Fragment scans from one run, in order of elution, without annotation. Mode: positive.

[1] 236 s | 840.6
{60.8, 6.0} / {68.1, 5.3} / {68.7, 5.9} / {71.4, 5.6} / {74.8, 7.8} / {88.5, 5.6} / {97.9, 5.4} / {102.6, 8.2} / {109.4, 5.9} / {128.4, 5.5} /
{129.2, 5.8} / {148.6, 6.6} / {180.2, 6.8} / {211.9, 6.8} / {211.9, 5.9} / {211.9, 48.3} / {212.0, 36.5} / {212.0, 100.0} / {212.0, 84.1} / {212.0, 12.1} /
{254.4, 6.0} / {324.2, 6.8} / {495.3, 6.1} / {510.5, 6.7} / {610.8, 6.9} / {703.7, 6.6}

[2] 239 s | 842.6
{62.9, 5.3} / {64.7, 4.7} / {64.8, 4.9} / {68.6, 5.8} / {68.7, 5.5} / {81.2, 4.8} / {83.5, 5.1} / {84.5, 5.2} / {91.6, 5.1} / {101.0, 5.0} /
{113.5, 4.7} / {119.4, 5.9} / {120.0, 4.6} / {128.0, 4.9} / {137.8, 4.7} / {148.1, 5.1} / {151.2, 4.7} / {154.8, 4.6} / {168.9, 4.9} / {209.9, 4.8} /
{211.9, 53.1} / {212.0, 32.0} / {212.0, 33.1} / {212.0, 100.0} / {212.0, 46.9} / {233.1, 5.2} / {258.2, 5.4} / {420.2, 5.8} / {439.0, 5.0} / {508.5, 5.7} /
{710.2, 5.3}

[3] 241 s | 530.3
{72.1, 20.1} / {133.1, 100.0} / {149.1, 14.0} / {153.1, 5.3} / {171.1, 22.3} / {189.1, 37.8} / {337.2, 9.3} / {359.2, 7.8} / {441.2, 7.1} / {485.3, 13.1} /
{530.3, 6.8}

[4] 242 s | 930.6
{65.2, 4.6} / {65.8, 5.9} / {71.6, 6.2} / {71.8, 5.7} / {72.0, 5.0} / {73.3, 4.8} / {74.8, 5.6} / {88.8, 5.5} / {91.2, 5.3} / {100.6, 5.7} /
{104.1, 4.8} / {108.3, 5.1} / {114.4, 4.9} / {122.9, 5.3} / {137.0, 5.7} / {162.7, 5.5} / {185.1, 5.4} / {211.9, 7.3} / {211.9, 47.4} / {212.0, 32.0} /
{212.0, 28.8} / {212.0, 100.0} / {212.0, 51.8} / {272.8, 5.4} / {303.5, 8.3} / {334.1, 5.3} / {335.7, 4.8} / {357.2, 5.3} / {363.7, 5.5} / {452.6, 5.6} /
{514.8, 4.9} / {579.1, 5.6} / {637.5, 6.0} / {673.2, 6.2} / {712.0, 5.5} / {790.0, 6.4}

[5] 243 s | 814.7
{58.3, 5.0} / {62.8, 4.5} / {77.4, 5.4} / {80.5, 4.2} / {80.9, 5.4} / {95.8, 4.9} / {122.1, 4.6} / {138.5, 6.3} / {139.5, 5.4} / {167.3, 5.2} /
{211.7, 65.0} / {211.7, 100.0} / {299.5, 5.3} / {303.5, 17.8} / {404.6, 5.1}

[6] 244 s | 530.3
{72.1, 12.2} / {133.1, 100.0} / {149.1, 17.4} / {153.1, 4.5} / {171.1, 22.3} / {189.1, 37.8} / {337.2, 10.5} / {359.2, 3.1} / {441.2, 5.1} / {485.3, 13.9}

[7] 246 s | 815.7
{60.2, 7.6} / {68.7, 6.9} / {71.5, 6.5} / {73.2, 5.4} / {75.4, 5.5} / {85.4, 6.8} / {109.2, 6.7} / {128.2, 8.4} / {140.7, 6.5} / {164.0, 6.8} /
{194.5, 5.8} / {211.9, 9.7} / {211.9, 56.7} / {212.0, 48.3} / {212.0, 100.0} / {212.0, 90.1} / {212.0, 11.7} / {212.0, 11.6} / {303.5, 22.2} / {410.2, 6.6} /
{457.7, 7.0} / {615.8, 7.0}

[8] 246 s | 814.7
{65.0, 3.1} / {65.3, 3.2} / {71.1, 3.8} / {110.8, 3.2} / {118.3, 3.2} / {122.2, 3.3} / {152.1, 3.2} / {211.7, 100.0} / {211.9, 3.3} / {232.7, 3.1} /
{303.5, 11.2} / {329.9, 3.0} / {676.2, 3.6} / {701.2, 3.8}

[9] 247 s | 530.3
{72.1, 11.3} / {133.1, 100.0} / {149.1, 15.3} / {153.1, 4.5} / {171.1, 20.6} / {189.1, 33.3} / {211.9, 3.8} / {212.0, 8.6} / {212.0, 5.1} / {212.0, 10.0} /
{212.0, 5.5} / {337.2, 10.1} / {441.2, 5.9} / {485.3, 12.3} / {530.3, 3.6}

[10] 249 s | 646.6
{52.5, 4.3} / {57.0, 3.4} / {58.5, 3.3} / {65.9, 3.6} / {68.0, 3.3} / {68.5, 3.4} / {68.6, 3.1} / {114.1, 3.6} / {122.4, 3.7} / {137.8, 3.4} /
{155.3, 3.9} / {184.1, 100.0} / {211.9, 16.5} / {212.0, 19.5} / {212.0, 18.8} / {212.0, 78.0} / {212.0, 18.4} / {303.5, 7.5} / {304.3, 3.8} / {417.7, 3.4} /
{463.8, 3.5} / {499.8, 3.3} / {575.2, 4.0} / {581.5, 4.6} / {646.3, 5.1} / {646.4, 25.4}

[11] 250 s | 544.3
{53.8, 4.3} / {55.2, 3.6} / {56.4, 4.7} / {57.4, 3.9} / {68.0, 4.3} / {84.2, 4.6} / {104.1, 87.5} / {146.1, 4.2} / {157.3, 4.0} / {165.0, 4.1} /
{184.8, 5.3} / {211.8, 97.4} / {211.8, 38.0} / {211.8, 5.9} / {330.6, 4.7} / {485.3, 100.0} / {516.1, 4.4} / {527.1, 5.0} / {544.3, 84.6}

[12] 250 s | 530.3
{72.1, 18.2} / {133.1, 100.0} / {147.1, 3.1} / {149.1, 15.6} / {153.1, 6.3} / {171.1, 21.0} / {189.1, 39.7} / {337.2, 13.6} / {359.2, 7.3} / {441.2, 8.5} /
{485.3, 13.9} / {530.3, 5.3} / {530.4, 6.4}

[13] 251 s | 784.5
{59.9, 4.2} / {65.9, 4.7} / {72.7, 4.4} / {74.8, 3.9} / {78.1, 4.4} / {95.1, 4.0} / {116.3, 4.4} / {128.1, 3.9} / {146.8, 4.5} / {152.6, 4.4} /
{154.6, 4.4} / {163.7, 4.1} / {184.1, 4.3} / {211.9, 4.3} / {211.9, 4.0} / {212.0, 20.2} / {212.0, 100.0} / {212.0, 32.7} / {239.1, 3.9} / {277.8, 4.5} /
{303.5, 12.1} / {304.0, 5.1} / {371.5, 4.3} / {384.3, 4.2} / {392.8, 45.1} / {438.1, 4.8} / {471.4, 4.3} / {490.8, 5.1} / {570.1, 4.5} / {689.4, 5.2}

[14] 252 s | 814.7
{59.5, 3.5} / {60.8, 4.2} / {65.8, 3.8} / {65.8, 4.1} / {68.7, 4.0} / {74.8, 3.9} / {78.2, 3.6} / {85.7, 3.8} / {94.5, 4.1} / {111.5, 4.1} /
{112.7, 4.4} / {148.1, 4.5} / {185.7, 4.1} / {210.5, 3.4} / {212.0, 100.0} / {212.0, 22.0} / {235.3, 4.0} / {236.6, 3.9} / {277.7, 5.1} / {303.5, 14.3} /
{309.5, 4.0} / {361.0, 3.9} / {461.1, 4.7} / {504.2, 4.2} / {577.5, 3.9} / {795.0, 4.3} / {801.4, 4.2}

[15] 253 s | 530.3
{62.6, 3.2} / {72.1, 31.4} / {74.0, 3.1} / {77.3, 3.1} / {129.0, 3.3} / {133.1, 100.0} / {149.1, 15.5} / {169.1, 3.2} / {171.1, 26.1} / {189.1, 36.1} /
{224.9, 3.0} / {291.2, 4.9} / {337.2, 6.3} / {358.8, 3.1} / {359.2, 13.0} / {369.5, 3.4} / {441.2, 5.1} / {452.8, 3.8} / {485.3, 12.9} / {485.3, 4.1} /
{530.4, 4.9}

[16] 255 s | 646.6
{54.5, 3.2} / {64.9, 3.1} / {96.0, 3.4} / {98.1, 3.5} / {107.6, 3.5} / {125.2, 3.1} / {138.6, 3.6} / {179.5, 3.5} / {184.1, 100.0} / {184.7, 3.2} /
{206.0, 3.6} / {232.5, 3.8} / {254.6, 4.2} / {287.4, 3.5} / {295.1, 3.7} / {303.5, 21.9} / {404.0, 3.7} / {457.5, 3.6} / {646.4, 30.9}

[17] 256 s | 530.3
{67.0, 4.4} / {67.9, 4.6} / {72.1, 37.0} / {73.0, 7.4} / {88.7, 5.6} / {103.2, 4.8} / {108.6, 4.8} / {113.8, 4.5} / {114.7, 5.0} / {119.6, 4.9} /
{133.1, 100.0} / {149.1, 8.5} / {171.1, 10.6} / {185.9, 4.8} / {189.1, 36.8} / {209.0, 5.6} / {214.5, 4.8} / {337.2, 8.0} / {359.2, 26.1} / {441.2, 5.5} /
{451.6, 5.0} / {454.1, 4.5} / {460.3, 5.2} / {485.3, 9.8} / {485.3, 8.5} / {530.3, 7.3} / {530.4, 20.2}

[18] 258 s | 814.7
{62.4, 3.5} / {62.5, 3.0} / {65.3, 4.0} / {69.0, 3.5} / {71.0, 4.3} / {76.5, 3.4} / {76.8, 3.4} / {78.5, 3.4} / {93.4, 3.6} / {94.5, 4.2} /
{98.1, 3.4} / {102.1, 3.8} / {104.7, 3.7} / {110.9, 3.9} / {122.5, 3.3} / {131.3, 4.0} / {198.2, 4.1} / {211.7, 100.0} / {211.7, 18.5} / {303.5, 15.0} /
{375.6, 4.1} / {391.5, 4.1} / {402.4, 4.9} / {799.6, 4.1}

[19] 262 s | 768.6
{64.4, 4.7} / {65.1, 5.3} / {67.6, 5.0} / {70.7, 6.2} / {70.8, 7.6} / {71.1, 6.0} / {77.9, 6.5} / {80.7, 5.5} / {88.4, 5.6} / {92.5, 5.7} /
{92.8, 5.6} / {118.9, 5.4} / {303.5, 23.4} / {376.8, 100.0} / {380.5, 5.5} / {394.9, 23.4} / {433.4, 5.9} / {474.8, 61.8} / {652.3, 7.6} / {713.0, 27.2} /
{738.3, 6.4}

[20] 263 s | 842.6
{58.8, 4.7} / {59.8, 5.3} / {60.7, 5.2} / {60.8, 6.4} / {60.8, 5.6} / {63.2, 4.6} / {64.0, 5.2} / {64.0, 5.0} / {65.8, 6.2} / {65.8, 5.9} /
{68.6, 5.0} / {78.1, 4.6} / {93.7, 4.7} / {94.1, 5.3} / {128.8, 4.9} / {143.7, 6.2} / {184.1, 5.2} / {212.0, 49.7} / {212.0, 100.0} / {303.5, 12.3} /
{398.8, 5.2} / {465.5, 5.0} / {594.5, 5.5}

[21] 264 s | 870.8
{61.2, 6.2} / {65.8, 7.2} / {74.3, 5.5} / {85.2, 5.2} / {85.2, 6.5} / {85.4, 7.2} / {89.5, 8.0} / {103.6, 6.2} / {106.3, 5.5} / {107.0, 5.0} /
{109.0, 5.0} / {119.2, 5.6} / {121.3, 5.4} / {212.0, 58.8} / {212.0, 100.0} / {218.7, 5.7} / {228.7, 6.1} / {303.5, 22.2} / {309.2, 6.1} / {339.3, 5.3} /
{693.1, 5.2} / {704.6, 5.7} / {748.6, 5.4} / {793.7, 5.7}

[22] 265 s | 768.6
{58.7, 3.4} / {68.5, 3.7} / {71.5, 3.1} / {71.5, 3.4} / {83.4, 3.4} / {89.9, 3.2} / {104.8, 3.2} / {109.2, 4.3} / {112.9, 3.2} / {125.9, 3.7} /
{184.1, 5.7} / {203.3, 3.3} / {212.0, 100.0} / {223.4, 3.9} / {303.5, 15.9} / {310.7, 3.6} / {320.8, 3.2} / {322.8, 4.2} / {376.8, 45.6} / {394.9, 5.9} /
{407.8, 3.5} / {412.6, 3.4} / {474.8, 42.0} / {719.4, 3.6}

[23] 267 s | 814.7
{58.0, 5.8} / {62.5, 5.6} / {63.9, 5.5} / {64.5, 5.3} / {65.3, 5.9} / {65.3, 6.0} / {70.9, 7.1} / {74.1, 5.8} / {87.1, 6.6} / {105.6, 6.7} /
{120.4, 5.4} / {120.6, 5.8} / {132.4, 6.5} / {211.7, 100.0} / {211.7, 92.5} / {250.1, 7.3} / {303.5, 22.0} / {362.9, 7.1} / {439.3, 6.2} / {554.4, 7.4} /
{655.2, 7.3} / {680.8, 8.0} / {709.0, 6.0}

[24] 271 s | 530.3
{51.6, 4.1} / {55.9, 5.0} / {56.1, 4.3} / {60.3, 4.6} / {60.5, 4.8} / {63.0, 5.5} / {63.1, 4.9} / {65.7, 4.9} / {67.4, 4.8} / {71.5, 5.1} /
{72.1, 5.5} / {75.3, 5.3} / {78.0, 4.9} / {80.6, 4.1} / {83.6, 4.9} / {88.9, 5.0} / {106.4, 4.5} / {106.5, 5.3} / {123.9, 4.4} / {133.1, 6.3} /
{133.1, 20.3} / {177.1, 6.3} / {200.2, 4.6} / {211.6, 4.3} / {212.0, 100.0} / {212.0, 31.3} / {303.5, 16.4} / {359.2, 32.6} / {485.3, 9.9} / {530.4, 29.7}

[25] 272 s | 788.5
{60.6, 4.6} / {65.7, 5.4} / {84.5, 4.4} / {110.3, 4.6} / {143.2, 4.5} / {155.7, 4.1} / {160.8, 4.9} / {172.4, 4.6} / {212.0, 100.0} / {212.0, 23.9} /
{271.6, 4.2} / {303.5, 12.2} / {354.5, 4.4} / {383.2, 4.3} / {397.8, 4.9} / {409.0, 4.8} / {461.6, 4.8} / {482.8, 4.5} / {490.9, 5.0} / {696.6, 4.2}

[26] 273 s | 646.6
{73.3, 3.5} / {75.4, 3.5} / {89.6, 4.2} / {91.0, 3.9} / {94.2, 3.4} / {170.7, 4.1} / {178.7, 3.3} / {184.1, 100.0} / {206.3, 3.9} / {212.0, 94.5} /
{216.4, 3.4} / {245.5, 3.6} / {303.5, 14.0} / {320.2, 3.7} / {328.4, 3.6} / {376.4, 3.8} / {646.4, 30.2}

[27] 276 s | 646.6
{60.1, 5.3} / {63.9, 5.0} / {76.9, 4.7} / {83.6, 4.7} / {84.6, 5.4} / {106.6, 5.7} / {116.8, 4.8} / {120.0, 4.9} / {138.4, 4.4} / {142.4, 4.7} /
{174.6, 4.6} / {179.8, 4.8} / {184.1, 100.0} / {229.7, 4.3} / {303.5, 14.0} / {340.6, 4.8} / {403.7, 5.0} / {427.6, 5.1} / {435.7, 5.2} / {500.1, 4.6} /
{538.0, 5.2} / {646.4, 27.1}

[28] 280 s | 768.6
{56.4, 5.6} / {60.0, 5.7} / {62.3, 5.3} / {62.6, 6.0} / {63.0, 6.5} / {64.7, 5.0} / {65.0, 5.4} / {65.2, 6.0} / {65.2, 7.0} / {65.2, 7.0} /
{70.8, 7.5} / {90.1, 7.9} / {94.5, 5.8} / {105.5, 6.2} / {187.6, 6.9} / {198.2, 6.2} / {376.8, 100.0} / {394.9, 13.9} / {413.6, 6.2} / {474.8, 71.2} /
{522.1, 8.4} / {601.8, 6.4} / {707.1, 7.9} / {712.7, 13.1} / {712.8, 11.2} / {755.3, 6.4}

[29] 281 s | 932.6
{65.7, 3.9} / {71.3, 4.6} / {71.5, 4.2} / {76.1, 3.9} / {77.7, 4.0} / {80.1, 4.4} / {81.3, 4.1} / {81.4, 4.3} / {84.8, 4.2} / {85.4, 4.2} /
{88.7, 4.2} / {90.0, 4.2} / {91.4, 4.8} / {202.4, 3.9} / {212.0, 100.0} / {212.0, 24.5} / {222.1, 4.4} / {251.4, 3.9} / {262.3, 4.4} / {279.4, 4.6} /
{303.5, 18.1} / {361.9, 5.1} / {485.9, 4.8} / {497.5, 4.5} / {540.8, 8.4} / {638.7, 8.2} / {654.7, 4.5} / {806.6, 4.4}

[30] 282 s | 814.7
{65.7, 5.4} / {70.0, 5.8} / {71.0, 6.4} / {78.8, 5.1} / {81.0, 5.7} / {94.9, 5.4} / {98.6, 5.2} / {134.2, 5.9} / {182.6, 6.8} / {191.7, 5.3} /
{199.4, 5.3} / {211.7, 100.0} / {211.7, 65.3} / {303.5, 22.6} / {367.0, 5.2} / {372.6, 5.5} / {388.1, 5.7} / {472.3, 5.6} / {567.2, 5.9} / {583.8, 5.5} /
{600.4, 6.0} / {644.8, 5.7} / {785.5, 5.6} / {802.5, 6.0}

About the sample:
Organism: Saccharomyces cerevisiae
Acquired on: Q Exactive
Study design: Targeted lipidomics validation of LipidCreator transition lists in a yeast lipid matrix. Target lipids were spiked into Saccharomyces cerevisiae extract alongside decoy lipids to assess true and false identifications. No experimental group comparison is designed.
Material: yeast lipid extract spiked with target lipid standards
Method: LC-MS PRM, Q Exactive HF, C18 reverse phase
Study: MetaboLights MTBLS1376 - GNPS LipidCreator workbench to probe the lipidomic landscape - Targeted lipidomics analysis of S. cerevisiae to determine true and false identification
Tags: GNPS Metabolomics MetaboLights
Repository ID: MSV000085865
